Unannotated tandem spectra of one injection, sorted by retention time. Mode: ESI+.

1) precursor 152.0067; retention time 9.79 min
88.0043 [100]
89.0019 [9]
97.0097 [18]
100.0131 [10]
115.9645 [11]
133.9752 [13]
138.9802 [10]

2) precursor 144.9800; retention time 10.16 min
62.9294 [18]
103.9555 [12]
121.9661 [100]
135.1473 [1]
144.9818 [5]

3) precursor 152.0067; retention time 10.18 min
88.0044 [100]
97.0095 [82]
100.0142 [49]

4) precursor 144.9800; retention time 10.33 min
62.9295 [17]
103.9555 [17]
120.9650 [2]
121.9661 [100]
144.9819 [3]

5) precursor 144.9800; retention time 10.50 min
62.9295 [18]
103.9555 [14]
121.9661 [100]
122.9701 [1]
144.9821 [2]

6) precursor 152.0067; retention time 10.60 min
88.0042 [100]
89.0020 [14]
97.0098 [74]
100.0141 [16]
106.8748 [9]
111.0205 [11]
133.9744 [13]

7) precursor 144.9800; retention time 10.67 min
62.9295 [18]
64.9302 [1]
87.9413 [1]
103.9554 [14]
121.9661 [100]
144.9819 [6]

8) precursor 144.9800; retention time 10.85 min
62.9294 [19]
103.9555 [13]
120.9644 [1]
121.9661 [100]
122.9643 [2]
144.9818 [2]

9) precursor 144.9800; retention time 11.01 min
62.9294 [22]
103.9555 [12]
121.9660 [100]
144.9827 [2]

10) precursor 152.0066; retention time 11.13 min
78.9989 [10]
81.0237 [11]
88.0041 [100]
97.0094 [23]
111.0206 [13]
133.9750 [19]
149.0553 [10]

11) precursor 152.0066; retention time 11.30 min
64.9948 [11]
88.0044 [100]
89.0022 [17]
94.8664 [13]
97.0092 [20]
108.1010 [13]
150.0427 [12]

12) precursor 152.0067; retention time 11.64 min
88.0043 [100]
89.0020 [9]
97.0098 [49]
100.0144 [12]
103.1092 [8]
110.0718 [10]
115.9644 [13]

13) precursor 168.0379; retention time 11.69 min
84.9461 [5]
86.9416 [7]
102.9559 [6]
104.9523 [8]
112.0876 [4]
117.9596 [7]
118.9679 [7]
125.0734 [5]
125.0827 [28]
125.9730 [5]
125.9824 [5]
126.0662 [84]
127.0616 [4]
127.9684 [5]
150.0662 [100]
150.9600 [4]

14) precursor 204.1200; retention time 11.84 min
71.9405 [2]
72.9374 [8]
90.9475 [3]
112.9667 [17]
113.9636 [100]
121.0759 [2]
122.0711 [9]
130.9774 [6]
131.9742 [38]
146.0715 [2]
147.0913 [2]
148.1116 [3]
154.9901 [8]
162.1024 [3]
162.1271 [4]
163.0860 [1]
163.0978 [5]
186.1027 [2]
187.0985 [3]

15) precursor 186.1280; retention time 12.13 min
53.9189 [19]
55.9350 [38]
67.9615 [26]
85.8943 [24]
88.0219 [100]
122.9640 [91]
123.9464 [35]
163.9404 [30]
163.9886 [57]
164.9838 [46]
181.9512 [28]
186.1284 [45]

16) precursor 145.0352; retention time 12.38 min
62.9294 [4]
78.9974 [1]
84.9598 [12]
97.0077 [8]
102.9702 [3]
103.9553 [5]
104.0084 [4]
121.9662 [20]
122.0192 [100]
123.0224 [1]
126.9554 [4]

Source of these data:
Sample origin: Rattus
MS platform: Q Exactive
Preparation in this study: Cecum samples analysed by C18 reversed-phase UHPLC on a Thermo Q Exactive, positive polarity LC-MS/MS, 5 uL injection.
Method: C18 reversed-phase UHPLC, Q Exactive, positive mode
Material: cecum
Data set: SEED - Rat Cecum
MassIVE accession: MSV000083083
